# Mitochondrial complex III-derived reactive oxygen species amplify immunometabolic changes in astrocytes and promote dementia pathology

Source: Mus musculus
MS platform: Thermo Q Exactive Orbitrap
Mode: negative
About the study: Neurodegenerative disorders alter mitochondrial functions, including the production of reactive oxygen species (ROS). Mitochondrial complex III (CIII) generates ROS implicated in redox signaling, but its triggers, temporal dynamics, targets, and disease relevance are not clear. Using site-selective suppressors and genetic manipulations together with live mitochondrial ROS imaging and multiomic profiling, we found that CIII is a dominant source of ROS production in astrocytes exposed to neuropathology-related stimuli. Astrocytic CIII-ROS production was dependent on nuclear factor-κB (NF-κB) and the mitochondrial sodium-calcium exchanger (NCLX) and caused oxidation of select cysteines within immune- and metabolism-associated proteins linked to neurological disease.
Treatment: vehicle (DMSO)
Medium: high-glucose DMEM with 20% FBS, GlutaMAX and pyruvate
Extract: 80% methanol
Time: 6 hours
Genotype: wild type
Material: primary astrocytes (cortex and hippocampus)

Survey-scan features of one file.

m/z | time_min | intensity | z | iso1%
112.015 | 0.51 | 2.4e5 | - | -
136.051 | 0.60 | 1.8e5 | - | -
147.030 | 0.73 | 8.2e4 | - | -
112.015 | 0.78 | 2.4e5 | - | -
114.936 | 1.35 | 5.6e4 | - | -
136.051 | 1.44 | 4.9e5 | - | -
163.062 | 1.44 | 4.4e5 | - | -
135.067 | 1.44 | 2.1e5 | - | -
151.062 | 1.44 | 1.2e5 | - | -
204.089 | 1.44 | 1.0e5 | - | -
216.088 | 1.44 | 1.0e5 | - | -
160.062 | 1.44 | 1.0e5 | - | -
228.089 | 1.44 | 5.6e4 | - | -
182.057 | 1.44 | 4.8e4 | - | -
229.084 | 1.44 | 4.6e4 | - | -
170.057 | 1.44 | 4.1e4 | - | -
843.517 | 1.69 | 4.0e4 | - | -
489.277 | 1.71 | 5.9e4 | - | -
817.501 | 1.71 | 4.5e4 | - | -
305.179 | 1.73 | 6.9e4 | - | -
114.936 | 1.73 | 6.2e4 | - | -
655.421 | 1.75 | 1.3e5 | 1 | 54
868.606 | 1.77 | 2.6e5 | 1 | 52
748.528 | 1.77 | 1.8e5 | - | -
764.518 | 1.77 | 1.2e5 | 1 | 53
762.504 | 1.77 | 7.8e4 | - | -
788.519 | 1.77 | 7.5e4 | - | -
772.527 | 1.77 | 7.2e4 | 1 | 44
433.140 | 1.77 | 5.8e4 | - | -
892.606 | 1.77 | 5.4e4 | - | -
890.590 | 1.77 | 4.9e4 | - | -
894.622 | 1.77 | 4.8e4 | - | -
747.516 | 1.77 | 3.9e4 | - | -
864.575 | 1.79 | 1.8e5 | 1 | 51
816.575 | 1.79 | 1.7e5 | 1 | 52
844.605 | 1.79 | 1.3e5 | 1 | 58
722.512 | 1.79 | 8.8e4 | - | -
231.088 | 1.79 | 6.5e4 | - | -
767.542 | 1.79 | 6.2e4 | - | -
160.071 | 1.79 | 5.7e4 | - | -
256.095 | 1.79 | 5.6e4 | - | -
804.575 | 1.79 | 5.4e4 | - | -
215.068 | 1.79 | 5.2e4 | - | -
134.055 | 1.79 | 5.1e4 | - | -
205.109 | 1.79 | 4.9e4 | - | -
223.083 | 1.79 | 3.8e4 | - | -
818.591 | 1.81 | 4.9e5 | 1 | 48
866.590 | 1.81 | 4.8e5 | 1 | 49
840.575 | 1.81 | 4.7e5 | 1 | 53
790.562 | 1.81 | 3.3e5 | 1 | 46
165.041 | 1.81 | 2.4e5 | - | -
838.559 | 1.81 | 1.3e5 | 1 | 54
738.507 | 1.81 | 7.3e4 | - | -
326.187 | 1.81 | 4.8e4 | - | -
339.199 | 1.83 | 1.0e5 | - | -
187.073 | 1.83 | 8.8e4 | - | -
746.512 | 1.83 | 7.2e4 | - | -
194.093 | 1.83 | 7.0e4 | - | -
749.531 | 1.83 | 6.8e4 | - | -
343.170 | 1.83 | 5.9e4 | - | -
857.516 | 1.83 | 4.3e4 | - | -
437.290 | 1.83 | 4.1e4 | - | -
131.036 | 1.85 | 2.6e5 | - | -
82.030 | 1.85 | 2.3e5 | - | -
192.078 | 1.85 | 2.0e5 | - | -
153.067 | 1.85 | 1.6e5 | - | -
287.142 | 1.85 | 1.1e5 | - | -
883.533 | 1.85 | 8.6e4 | - | -
280.135 | 1.85 | 8.5e4 | - | -
84.009 | 1.85 | 5.8e4 | - | -
208.084 | 1.85 | 4.6e4 | - | -
279.163 | 1.87 | 2.7e5 | - | -
311.168 | 1.87 | 2.5e5 | - | -
325.184 | 1.87 | 2.3e5 | - | -
313.078 | 1.87 | 1.7e5 | - | -
885.548 | 1.87 | 1.5e5 | 1 | 53
293.179 | 1.87 | 1.4e5 | - | -
766.539 | 1.87 | 1.3e5 | - | -
115.030 | 1.87 | 9.4e4 | - | -
323.189 | 1.87 | 9.0e4 | - | -
750.543 | 1.87 | 7.2e4 | - | -
208.072 | 1.87 | 7.1e4 | - | -
465.288 | 1.87 | 6.5e4 | - | -
196.072 | 1.87 | 6.3e4 | - | -
93.046 | 1.87 | 6.1e4 | - | -
723.516 | 1.87 | 4.9e4 | - | -
156.001 | 1.87 | 4.0e4 | - | -
846.618 | 1.87 | 3.7e4 | - | -
239.059 | 1.89 | 3.1e5 | - | -
309.279 | 1.89 | 1.4e5 | - | -
388.155 | 1.89 | 1.3e5 | 1 | 36
333.279 | 1.89 | 1.3e5 | - | -
274.124 | 1.89 | 1.2e5 | - | -
297.153 | 1.89 | 1.2e5 | - | -
311.295 | 1.89 | 1.0e5 | - | -
788.544 | 1.89 | 8.3e4 | - | -
295.264 | 1.89 | 8.2e4 | - | -
250.145 | 1.89 | 8.1e4 | - | -
223.028 | 1.89 | 7.3e4 | - | -
309.174 | 1.89 | 6.8e4 | - | -
